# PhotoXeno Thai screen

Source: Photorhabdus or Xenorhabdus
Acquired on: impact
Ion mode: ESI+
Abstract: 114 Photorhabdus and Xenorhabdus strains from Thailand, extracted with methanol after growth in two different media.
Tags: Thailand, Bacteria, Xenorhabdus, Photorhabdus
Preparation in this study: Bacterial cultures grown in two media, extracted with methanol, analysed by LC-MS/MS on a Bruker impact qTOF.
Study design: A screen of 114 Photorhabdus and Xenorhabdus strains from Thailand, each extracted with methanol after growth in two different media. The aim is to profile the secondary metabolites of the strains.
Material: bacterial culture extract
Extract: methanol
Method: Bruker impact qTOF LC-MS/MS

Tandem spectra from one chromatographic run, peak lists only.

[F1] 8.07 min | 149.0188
101.997	8
103.053	100
104.057	10
105.033	11
105.069	10
106.064	7
107.084	8
108.958	7
109.052	7
116.906	17
121.038	62
123.045	8
131.048	18
149.022	29

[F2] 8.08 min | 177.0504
101.003	36
102.902	9
103.053	25
104.055	10
106.997	7
117.071	11
120.080	17
121.028	69
122.032	9
128.063	18
129.070	11
149.022	100
157.065	9
165.070	12

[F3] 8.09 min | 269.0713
105.033	18
107.085	16
115.052	17
154.032	22
167.072	23
180.081	18
181.087	17
182.096	32
191.085	27
194.097	44
208.112	18
209.121	33
224.144	100
225.145	18

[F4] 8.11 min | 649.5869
102.067	65
117.091	16
124.080	59
131.070	8
133.085	100
144.076	22
146.093	33
155.099	16
166.090	15
168.107	11
177.112	42
188.103	10
199.125	7
221.138	9

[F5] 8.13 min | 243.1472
95.085	52
104.051	22
105.043	32
105.068	23
120.079	100
125.098	25
132.080	25
153.895	26
154.071	48
157.083	19
160.012	21
170.057	26
184.206	32
198.055	54

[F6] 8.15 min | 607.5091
102.066	70
111.071	6
117.090	12
124.080	62
131.070	6
133.085	100
134.089	8
144.076	20
146.093	31
155.099	16
166.090	15
168.107	9
177.112	35
188.103	9

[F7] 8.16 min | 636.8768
102.066	63
117.090	14
124.080	59
131.070	8
133.085	100
144.076	23
146.093	32
155.099	17
166.090	16
168.106	10
177.112	39
188.103	11
199.125	7
221.138	9

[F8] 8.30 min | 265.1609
97.968	22
113.963	15
115.053	21
120.080	100
121.085	15
130.062	14
134.953	14
145.075	17
183.105	18
191.086	27
191.120	12
192.092	16
202.077	18
220.086	13

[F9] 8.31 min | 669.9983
102.066	54
117.090	11
124.080	48
131.070	10
133.085	100
134.088	8
144.076	21
146.093	27
155.099	12
166.090	21
168.107	9
177.112	37
188.102	12
221.138	11

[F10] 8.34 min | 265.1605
103.052	85
104.054	13
115.054	15
120.080	100
121.066	11
144.067	10
145.075	24
163.086	9
191.085	35
191.119	11
192.090	20
193.094	9
218.096	13
246.092	10

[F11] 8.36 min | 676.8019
102.066	66
113.059	8
117.090	14
124.080	58
131.069	7
133.085	100
144.076	24
146.093	27
155.099	16
166.090	20
168.107	11
177.112	47
188.103	13
221.139	7

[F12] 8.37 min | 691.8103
102.066	34
117.090	15
124.080	37
133.085	100
144.077	14
146.094	29
155.099	23
166.090	16
168.106	17
177.112	53
188.103	15
199.125	16
221.138	22
265.165	14

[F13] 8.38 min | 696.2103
102.066	60
117.091	15
124.080	44
133.086	100
144.076	25
146.093	24
155.098	18
166.090	15
168.108	13
177.112	39
188.103	15
190.120	10
210.116	9
232.129	9

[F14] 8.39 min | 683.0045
99.079	9
102.066	60
117.090	20
124.080	54
131.070	9
133.085	100
144.076	29
146.093	21
155.098	12
166.090	17
168.107	13
177.112	41
188.103	14
210.115	9

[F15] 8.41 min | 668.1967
99.079	9
102.066	60
117.091	14
124.080	56
131.069	7
133.085	100
144.076	21
146.093	27
155.098	15
166.090	20
168.107	12
177.112	38
188.103	13
221.139	9

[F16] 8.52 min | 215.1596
98.059	39
115.054	100
116.050	19
117.069	94
120.080	19
128.061	43
129.069	31
131.071	20
142.065	31
143.085	35
170.095	25
172.113	29
191.085	39
192.093	18

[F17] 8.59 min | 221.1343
103.053	20
115.054	34
116.055	15
117.069	55
120.081	17
129.069	16
143.071	25
144.080	23
149.023	100
150.028	16
155.060	15
190.075	22
191.086	55
193.096	22

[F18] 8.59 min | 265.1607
101.042	5
120.080	11
121.011	6
133.010	100
134.014	7
160.022	4
161.007	8
188.016	6
191.085	4
244.079	87
245.083	14
246.082	4
262.091	18
263.092	5

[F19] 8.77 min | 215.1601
105.032	9
115.054	100
116.060	30
119.024	30
139.031	11
143.047	34
143.085	8
144.056	10
154.073	11
178.077	9
191.085	26
202.079	31
203.086	11
204.095	23

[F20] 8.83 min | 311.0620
115.053	33
127.075	22
133.064	21
136.974	100
146.082	27
152.946	27
154.987	41
159.116	23
167.065	26
214.037	20
219.079	36
225.013	23
237.122	24
266.191	41

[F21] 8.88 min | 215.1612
98.059	26
114.091	19
115.053	70
116.061	29
120.080	37
128.062	75
134.957	22
141.069	27
143.088	29
153.068	21
154.073	37
190.077	19
191.085	100
191.104	18

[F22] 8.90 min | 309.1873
105.032	32
115.052	38
118.999	31
120.081	47
136.974	60
144.045	35
152.944	35
154.983	43
181.090	34
182.097	46
191.086	43
248.971	36
259.135	52
266.191	100

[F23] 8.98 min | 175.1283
101.003	31
104.051	18
104.060	19
109.027	19
109.086	20
115.053	45
117.073	18
128.060	100
132.079	22
134.955	21
146.061	24
155.059	19
158.068	19
160.087	21

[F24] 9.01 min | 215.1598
98.059	33
99.061	26
103.052	29
105.032	28
115.054	59
120.080	24
138.112	20
141.068	21
143.085	41
165.070	24
172.109	27
191.085	100
192.092	35
204.094	25

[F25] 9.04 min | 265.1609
105.033	100
107.085	21
115.053	86
119.085	21
120.080	70
135.081	17
143.048	39
178.075	20
191.086	31
192.094	21
193.103	24
202.076	27
203.084	18
235.077	19

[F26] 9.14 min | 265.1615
103.051	20
107.084	13
115.053	100
116.057	11
120.080	38
129.067	10
143.048	21
150.950	9
178.078	20
179.083	9
191.084	17
192.094	12
203.085	9
220.086	11

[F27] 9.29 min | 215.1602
98.058	50
115.054	38
116.002	27
120.080	71
128.062	78
129.056	34
129.070	40
153.068	54
158.095	46
165.073	29
173.032	29
191.087	100
192.095	72
213.047	33

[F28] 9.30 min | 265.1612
103.053	13
105.069	10
115.054	100
116.056	13
120.080	67
152.068	12
178.079	19
191.087	43
192.092	19
202.080	11
203.083	14
205.100	19
220.089	16
221.093	17

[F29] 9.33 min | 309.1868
95.084	15
97.099	5
103.053	5
109.100	8
115.052	4
126.090	4
136.974	15
147.063	4
149.132	4
152.943	4
199.124	4
294.279	100
294.335	4
295.284	19

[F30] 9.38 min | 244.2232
95.084	100
98.058	38
103.053	28
105.033	45
105.066	27
107.083	50
109.099	36
115.053	39
120.080	71
154.072	27
168.914	29
226.219	61
227.202	96
227.226	27

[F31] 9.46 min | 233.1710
103.054	2
115.053	11
125.034	3
158.011	3
178.078	6
190.078	3
191.085	11
201.070	3
202.078	100
203.084	57
204.089	11
205.100	6
219.080	3
231.080	16

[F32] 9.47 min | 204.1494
103.053	12
113.039	3
120.080	6
127.054	11
128.063	4
133.011	3
155.059	13
166.073	3
178.076	3
189.069	5
190.076	8
200.061	3
201.070	7
202.077	100

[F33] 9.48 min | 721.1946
99.080	14
102.066	44
117.090	18
124.080	32
133.085	73
146.093	23
155.098	15
166.090	15
177.112	27
281.055	37
310.058	100
311.061	17
383.087	79
384.090	17

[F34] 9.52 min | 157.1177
101.038	11
102.009	9
102.044	18
103.049	13
115.053	100
116.061	48
119.066	9
127.053	44
128.060	53
129.047	10
144.056	44
145.062	12
145.091	11
155.060	59

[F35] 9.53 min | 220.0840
115.053	3
165.070	11
189.070	16
190.077	16
191.085	100
192.091	31
193.096	4
220.088	2

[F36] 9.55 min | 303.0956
105.032	11
191.085	17
192.091	45
193.097	65
194.102	12
203.081	14
204.089	16
205.097	19
220.089	35
221.092	100
222.095	30
236.117	15
258.127	14
303.098	13

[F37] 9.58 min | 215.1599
165.070	10
189.070	15
190.078	13
191.085	100
192.093	28

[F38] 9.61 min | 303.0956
105.031	14
191.084	22
192.092	48
193.096	15
194.100	17
203.083	21
204.089	21
205.100	22
219.078	16
220.089	34
221.092	100
222.095	18
236.115	15
303.097	31

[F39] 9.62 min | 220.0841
115.054	3
165.070	10
189.070	13
190.077	13
191.085	100
192.092	33
193.096	5
220.088	3

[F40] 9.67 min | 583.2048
102.066	8
117.091	3
124.080	6
133.085	10
146.093	4
177.112	4
303.099	100
304.103	18
305.104	2

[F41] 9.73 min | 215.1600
114.045	8
114.089	7
115.052	12
120.078	8
129.069	7
134.956	6
142.038	9
143.086	6
154.074	7
165.070	16
189.071	12
190.077	7
191.086	100
192.093	24

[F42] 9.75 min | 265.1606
97.966	12
115.053	53
116.059	18
120.080	43
121.083	13
143.048	15
152.071	12
191.085	85
192.093	100
193.094	20
202.078	37
203.087	33
220.088	79
221.093	14

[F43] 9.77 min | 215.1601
98.059	8
112.025	8
114.046	8
115.053	20
120.080	9
129.040	7
134.958	14
142.041	9
146.060	8
168.081	8
189.072	9
190.076	15
191.085	100
192.094	40

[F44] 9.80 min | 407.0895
108.009	24
123.056	24
176.982	26
204.045	24
205.987	26
212.070	31
220.089	60
248.094	27
265.038	28
277.924	24
288.074	100
289.078	49
351.135	26
363.103	26

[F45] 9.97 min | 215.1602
98.058	22
103.052	16
115.051	30
120.080	25
128.062	28
129.070	20
134.957	39
142.038	13
143.046	15
143.087	12
189.071	13
190.078	22
191.086	100
192.093	31

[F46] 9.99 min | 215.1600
105.036	15
120.081	24
125.002	13
128.062	22
134.955	26
136.050	11
143.084	20
146.059	12
158.978	12
168.083	16
189.070	32
190.076	24
191.086	100
192.092	46

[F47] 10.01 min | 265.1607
115.054	100
119.934	22
120.080	85
124.974	19
131.052	25
134.956	22
139.999	27
146.116	20
158.957	20
190.079	21
191.085	68
192.093	71
202.076	19
220.089	48

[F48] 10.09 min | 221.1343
97.968	12
104.909	11
120.081	37
129.072	14
130.024	11
140.033	13
143.070	13
146.059	49
152.964	18
189.070	12
190.077	14
191.085	100
192.091	40
204.093	19

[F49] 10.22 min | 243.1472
98.059	43
103.051	39
115.054	21
120.079	100
131.033	39
132.074	24
153.067	27
154.072	39
162.972	28
168.917	23
198.055	25
199.060	22
228.095	26
240.095	22

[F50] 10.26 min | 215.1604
98.060	20
115.052	28
118.063	16
120.079	15
121.922	12
128.062	27
139.030	12
143.084	21
154.073	21
165.067	16
185.072	12
189.071	14
191.085	100
192.094	42

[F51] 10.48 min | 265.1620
95.084	25
98.982	17
109.101	19
115.054	26
116.056	17
120.080	100
121.065	16
125.990	20
145.960	18
152.070	18
154.003	20
191.084	24
192.094	23
209.091	17

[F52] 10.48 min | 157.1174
100.941	100
100.995	71
102.094	67
105.033	55
112.113	36
115.054	100
116.966	45
116.986	40
123.089	36
128.061	43
130.072	62
137.104	43
140.067	52
150.973	45

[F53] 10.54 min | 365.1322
109.099	2
120.081	3
144.042	7
148.020	5
163.075	4
195.062	7
196.065	2
241.150	3
243.099	7
267.192	3
281.101	9
292.243	3
319.308	4
365.136	100

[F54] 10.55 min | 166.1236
95.047	12
95.060	8
97.965	8
105.033	100
113.070	7
114.916	8
115.052	8
115.980	11
121.058	13
121.077	9
122.084	10
128.061	8
137.072	7
150.090	10

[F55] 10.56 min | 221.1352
96.935	22
120.079	44
120.975	19
125.030	19
146.058	24
161.097	32
165.070	26
167.075	25
190.078	27
191.085	100
192.092	62
193.097	30
203.096	22
209.085	24

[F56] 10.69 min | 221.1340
129.066	17
130.934	15
135.043	19
141.001	18
143.997	16
146.060	21
152.954	16
189.067	29
190.077	36
191.086	100
192.091	38
193.092	17
203.087	20
217.073	18

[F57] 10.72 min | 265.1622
109.099	13
115.055	17
120.080	100
126.966	13
130.995	16
134.956	17
140.993	11
164.974	12
178.078	22
191.084	30
204.095	11
208.095	11
219.080	11
220.082	12

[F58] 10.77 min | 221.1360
104.929	14
115.054	26
117.057	13
120.080	14
124.098	12
128.065	13
146.059	24
147.047	12
157.066	15
165.070	30
189.070	24
191.085	100
192.089	22
207.029	14

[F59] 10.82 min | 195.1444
98.058	69
100.074	28
105.069	25
107.049	36
136.110	31
148.110	25
150.091	59
154.077	20
164.087	22
164.108	100
165.068	25
165.105	51
191.082	34
193.134	26

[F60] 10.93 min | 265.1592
97.065	12
104.051	12
105.032	10
115.053	25
120.079	100
130.998	24
143.046	15
181.064	10
191.086	11
192.091	33
204.088	15
220.090	15
224.131	10
262.128	15
